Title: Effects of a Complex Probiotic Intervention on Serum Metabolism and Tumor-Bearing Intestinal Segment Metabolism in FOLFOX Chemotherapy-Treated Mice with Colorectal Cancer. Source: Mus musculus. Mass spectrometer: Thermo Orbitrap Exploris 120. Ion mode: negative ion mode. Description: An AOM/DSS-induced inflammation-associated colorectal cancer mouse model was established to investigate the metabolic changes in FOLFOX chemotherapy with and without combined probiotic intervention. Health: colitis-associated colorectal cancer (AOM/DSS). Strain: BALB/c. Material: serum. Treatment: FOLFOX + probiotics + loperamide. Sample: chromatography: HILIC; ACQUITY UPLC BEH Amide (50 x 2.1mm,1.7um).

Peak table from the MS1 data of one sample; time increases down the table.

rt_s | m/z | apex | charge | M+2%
205 | 152.043 | 1.3e6 | - | -
205 | 564.037 | 1.2e6 | - | -
205 | 562.057 | 1.1e6 | - | -
205 | 215.039 | 6.3e5 | - | -
205 | 482.034 | 6.3e5 | - | -
205 | 668.021 | 6.1e5 | - | -
205 | 750.024 | 5.5e5 | - | -
205 | 263.096 | 4.6e5 | - | -
205 | 644.060 | 3.6e5 | - | -
205 | 101.024 | 3.4e5 | - | -
205 | 716.479 | 3.3e5 | - | -
205 | 674.489 | 3.1e5 | - | -
205 | 618.948 | 2.8e5 | 2 | -
205 | 112.051 | 2.5e5 | - | -
205 | 634.478 | 2.3e5 | - | -
205 | 400.031 | 2.0e5 | - | -
205 | 87.008 | 1.9e5 | - | -
205 | 274.039 | 1.9e5 | - | -
205 | 670.002 | 1.6e5 | - | -
205 | 128.032 | 1.4e5 | - | -
206 | 450.978 | 1.4e6 | 1 | -
206 | 172.957 | 1.3e6 | - | -
206 | 196.993 | 4.3e5 | - | -
206 | 232.924 | 3.8e5 | - | -
206 | 638.945 | 3.7e5 | - | -
206 | 191.019 | 3.1e5 | - | -
206 | 303.232 | 3.0e5 | - | -
206 | 94.980 | 2.1e5 | - | -
206 | 235.953 | 1.9e5 | - | -
206 | 75.008 | 1.8e5 | - | -
206 | 745.917 | 1.8e5 | - | -
206 | 577.946 | 1.8e5 | - | -
206 | 299.005 | 1.7e5 | - | -
206 | 744.909 | 1.4e5 | - | -
206 | 826.912 | 1.2e5 | - | -
206 | 241.216 | 1.1e5 | - | -
206 | 100.985 | 9.1e4 | - | -
206 | 174.954 | 8.6e4 | - | -
206 | 368.975 | 8.6e5 | 1 | -
206 | 516.950 | 4.5e5 | - | -
206 | 704.916 | 3.6e5 | - | -
206 | 101.980 | 2.6e5 | - | -
206 | 610.933 | 2.3e5 | - | -
206 | 671.931 | 1.7e5 | - | -
206 | 663.915 | 1.7e5 | - | -
206 | 194.905 | 1.5e5 | - | -
206 | 182.988 | 1.5e5 | - | -
206 | 536.946 | 1.2e5 | - | -
206 | 757.898 | 1.1e5 | - | -
206 | 116.928 | 1.1e5 | - | -
206 | 716.897 | 1.1e5 | - | -
206 | 724.914 | 1.0e5 | - | -
206 | 683.912 | 1.0e5 | - | -
206 | 830.878 | 8.8e4 | - | -
206 | 916.844 | 7.1e4 | - | -
206 | 295.227 | 6.3e4 | - | -
207 | 130.087 | 1.9e5 | - | -
207 | 569.932 | 1.6e5 | - | -
207 | 810.880 | 1.4e5 | - | -
207 | 540.911 | 1.4e5 | - | -
207 | 589.928 | 1.1e5 | - | -
207 | 581.912 | 9.9e4 | - | -
207 | 769.878 | 9.6e4 | - | -
207 | 528.931 | 8.9e4 | - | -
207 | 257.238 | 7.1e4 | - | -
207 | 601.908 | 7.0e4 | - | -
207 | 254.220 | 4.8e4 | - | -
207 | 1075.789 | 4.5e4 | - | -
208 | 220.118 | 9.1e5 | - | -
208 | 286.973 | 5.9e5 | 1 | -
208 | 146.082 | 4.0e5 | - | -
208 | 204.970 | 3.9e5 | - | -
208 | 434.947 | 3.4e5 | - | -
208 | 352.944 | 3.0e5 | - | -
208 | 270.941 | 1.6e5 | - | -
208 | 347.032 | 1.5e5 | - | -
208 | 429.036 | 1.4e5 | - | -
208 | 474.939 | 1.4e5 | - | -
208 | 183.027 | 1.3e5 | - | -
208 | 728.877 | 1.3e5 | - | -
208 | 125.899 | 9.2e4 | - | -
208 | 548.927 | 8.5e4 | - | -
208 | 662.907 | 7.8e4 | - | -
208 | 227.201 | 7.4e4 | - | -
208 | 634.894 | 6.9e4 | - | -
208 | 707.872 | 6.4e4 | - | -
208 | 580.903 | 6.0e4 | - | -
208 | 157.970 | 5.7e4 | - | -
208 | 940.805 | 5.1e4 | - | -
208 | 768.870 | 3.8e4 | - | -
208 | 725.414 | 3.5e4 | - | -
208 | 162.982 | 3.4e4 | - | -
208 | 331.958 | 3.4e4 | - | -
208 | 280.235 | 3.2e5 | - | -
208 | 201.025 | 2.6e5 | 1 | -
208 | 622.914 | 2.3e5 | - | -
208 | 392.937 | 1.1e5 | - | -
208 | 834.842 | 8.6e4 | - | -
208 | 695.892 | 8.3e4 | - | -
208 | 310.934 | 7.2e4 | - | -
